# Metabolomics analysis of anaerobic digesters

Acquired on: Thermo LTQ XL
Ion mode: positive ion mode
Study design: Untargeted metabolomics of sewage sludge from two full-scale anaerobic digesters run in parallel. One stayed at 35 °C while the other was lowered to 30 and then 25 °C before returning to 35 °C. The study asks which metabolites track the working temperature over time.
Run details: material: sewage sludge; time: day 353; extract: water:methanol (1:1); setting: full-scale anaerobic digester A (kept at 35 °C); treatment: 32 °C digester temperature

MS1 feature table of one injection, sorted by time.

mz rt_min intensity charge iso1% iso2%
64.015 1.73 2.0e5 - - -
285.032 1.74 9.2e3 - - -
159.043 1.77 2.7e4 - - -
326.378 1.77 1.0e4 - - -
59.060 1.79 3.5e5 - - -
81.988 1.80 1.7e4 - - -
60.044 1.83 2.6e5 - - -
733.996 1.85 8.0e3 - - -
164.110 1.88 2.0e5 1 7 -
64.015 1.88 1.8e5 - - -
239.149 1.89 1.8e5 - - -
256.175 1.89 8.6e4 - - -
219.122 1.89 2.5e4 - - -
660.049 1.89 1.0e4 - - -
407.205 1.89 8.5e3 - - -
391.284 1.89 8.2e3 - - -
59.060 1.91 3.7e5 - - -
301.205 1.92 1.4e4 - - -
105.090 1.92 7.7e3 - - -
342.044 1.94 2.5e4 - - -
194.070 1.94 9.3e3 - - -
717.061 1.95 9.3e4 1 6 -
709.073 1.95 8.6e4 1 7 -
338.050 1.95 7.4e4 - - -
287.043 1.95 3.8e4 - - -
261.130 1.95 2.7e4 - - -
196.067 1.95 9.4e3 - - -
274.267 1.97 1.2e4 - - -
83.060 1.98 2.8e4 - - -
274.279 1.98 1.5e4 - - -
254.159 2.00 4.1e4 - - -
83.060 2.00 2.7e4 - - -
124.086 2.00 1.6e4 - - -
305.157 2.05 1.5e4 - - -
276.280 2.05 1.1e4 - - -
60.044 2.06 2.4e5 - - -
502.373 2.06 3.9e4 - - -
716.061 2.06 9.6e3 - - -
259.115 2.08 1.7e4 - - -
88.063 2.08 9.1e3 - - -
79.989 2.09 2.5e5 - - -
64.015 2.09 1.5e5 - - -
137.045 2.14 2.1e5 - - -
512.415 2.15 8.5e3 - - -
60.044 2.18 2.4e5 - - -
272.170 2.20 1.1e4 - - -
227.175 2.21 3.5e4 1 23 -
81.987 2.23 1.7e4 - - -
64.015 2.24 2.1e5 1 2 -
214.016 2.24 1.4e4 - - -
111.066 2.24 1.3e4 - - -
59.060 2.26 2.2e5 - - -
144.982 2.26 1.4e5 - - -
142.016 2.26 2.5e4 - - -
136.061 2.29 1.2e5 - - -
60.044 2.32 2.8e5 - - -
114.091 2.32 1.2e4 - - -
286.108 2.32 8.0e3 - - -
96.921 2.34 1.4e4 - - -
252.115 2.34 1.1e4 - - -
88.075 2.35 1.9e5 - - -
153.040 2.35 8.5e3 - - -
287.116 2.37 5.4e4 - - -
145.097 2.37 3.1e4 - - -
59.060 2.38 2.5e5 - - -
81.044 2.40 7.7e3 - - -
252.113 2.41 2.0e4 - - -
81.987 2.41 1.6e4 - - -
274.278 2.41 1.2e4 - - -
269.100 2.43 9.2e3 - - -
300.201 2.44 7.9e4 - - -
283.175 2.44 3.5e4 - - -
244.191 2.44 1.5e4 - - -
137.043 2.49 2.5e4 - - -
252.104 2.49 2.1e4 - - -
268.099 2.49 2.0e4 - - -
252.103 2.49 1.6e4 - - -
268.097 2.49 1.3e4 - - -
274.267 2.49 8.7e3 - - -
64.015 2.51 2.5e5 - - -
274.268 2.51 1.4e4 - - -
111.066 2.52 2.1e4 - - -
253.106 2.52 1.7e4 - - -
287.116 2.54 5.5e4 - - -
137.041 2.54 9.4e3 - - -
60.044 2.60 3.0e5 - - -
59.060 2.60 2.6e5 - - -
88.075 2.60 2.2e5 - - -
112.896 2.60 1.2e4 - - -
128.070 2.60 9.9e3 - - -
136.061 2.61 2.6e5 - - -
269.101 2.61 1.3e4 - - -
327.201 2.61 8.0e3 - - -
81.044 2.63 9.1e3 - - -
321.131 2.64 8.8e3 - - -
88.075 2.68 2.3e5 - - -
59.060 2.69 2.6e5 - - -
64.015 2.71 2.7e5 - - -
284.178 2.71 7.7e3 - - -
144.982 2.72 1.7e5 1 5 -
136.061 2.74 2.6e5 - - -
148.096 2.74 2.7e4 - - -
269.107 2.75 8.4e4 - - -
195.099 2.75 9.6e3 - - -
274.269 2.77 9.4e3 - - -
286.120 2.77 9.4e3 - - -
404.142 2.77 7.9e3 - - -
60.044 2.78 3.2e5 - - -
165.113 2.78 9.5e3 - - -
175.001 2.80 4.4e4 - - -
273.084 2.80 2.1e4 - - -
118.086 2.80 1.5e4 - - -
112.895 2.80 1.0e4 - - -
88.075 2.84 2.4e5 - - -
60.044 2.86 2.9e5 1 2 -
165.113 2.86 1.0e4 - - -
424.363 2.86 8.0e3 - - -
136.061 2.88 3.1e5 - - -
60.044 2.88 3.1e5 1 2 -
81.988 2.88 2.9e4 - - -
83.060 2.88 2.7e4 - - -
157.993 2.88 1.8e4 - - -
224.114 2.88 1.5e4 - - -
300.289 2.88 1.4e4 - - -
272.100 2.89 1.5e4 - - -
268.109 2.89 1.5e4 - - -
553.209 2.89 1.2e4 - - -
159.027 2.89 9.8e3 - - -
340.047 2.89 7.8e3 - - -
268.096 2.91 1.7e4 - - -
274.281 2.91 1.0e4 - - -
286.121 2.91 9.2e3 - - -
239.994 2.94 8.1e3 - - -
59.060 2.95 2.6e5 - - -
152.959 2.95 8.3e3 - - -
274.267 2.97 1.1e4 - - -
144.982 2.98 1.9e5 1 3 -
64.015 3.00 2.9e5 - - -
137.040 3.01 1.7e4 - - -
136.061 3.03 3.6e5 - - -
138.042 3.03 3.0e4 - - -
165.109 3.04 8.7e3 - - -
88.075 3.06 2.3e5 1 3 -
274.279 3.06 1.6e4 - - -
64.015 3.07 3.1e5 - - -
59.060 3.07 2.4e5 - - -
105.042 3.07 1.0e4 - - -
103.955 3.07 1.0e4 - - -
165.113 3.07 8.7e3 - - -
291.049 3.09 4.8e4 - - -
356.041 3.09 1.9e4 - - -
356.352 3.09 1.3e4 - - -
181.027 3.09 1.3e4 - - -
162.946 3.09 1.2e4 - - -
198.922 3.09 1.1e4 - - -
358.039 3.09 1.0e4 - - -
327.201 3.09 9.4e3 - - -
182.103 3.09 9.3e3 - - -
275.075 3.09 8.7e3 - - -
217.154 3.09 8.6e3 - - -
505.178 3.09 8.3e3 - - -
139.050 3.11 1.3e4 - - -
288.117 3.11 9.5e3 - - -
114.091 3.11 8.5e3 - - -
136.061 3.17 3.8e5 - - -
60.044 3.17 3.2e5 - - -
81.044 3.17 9.8e3 - - -
168.933 3.17 8.7e3 - - -
388.147 3.17 8.5e3 - - -
311.146 3.18 1.5e4 - - -
254.096 3.18 1.2e4 - - -
199.180 3.18 1.0e4 - - -
268.099 3.18 8.4e3 - - -
213.054 3.20 7.8e3 - - -
253.093 3.23 1.5e5 - - -
69.044 3.26 1.1e5 - - -
358.368 3.27 1.1e4 - - -
365.157 3.27 1.1e4 - - -
292.052 3.29 7.9e3 - - -
60.044 3.31 3.3e5 1 2 -
136.061 3.31 3.3e5 - - -
290.269 3.31 2.7e4 - - -
124.086 3.31 1.2e4 - - -
203.139 3.35 1.1e4 - - -
154.086 3.38 8.8e3 - - -
288.117 3.38 8.7e3 - - -
496.420 3.38 8.3e3 - - -
88.075 3.40 2.6e5 - - -
59.060 3.40 2.5e5 - - -
163.017 3.40 1.2e4 - - -
377.145 3.41 4.3e4 - - -
99.055 3.41 1.1e4 - - -
274.267 3.41 1.0e4 - - -
136.061 3.43 2.6e5 1 3 -
344.228 3.43 6.1e4 - - -
83.060 3.43 2.6e4 - - -
64.015 3.44 2.6e5 - - -
558.436 3.44 1.0e4 - - -
88.075 3.52 2.6e5 - - -
136.061 3.54 1.9e5 - - -
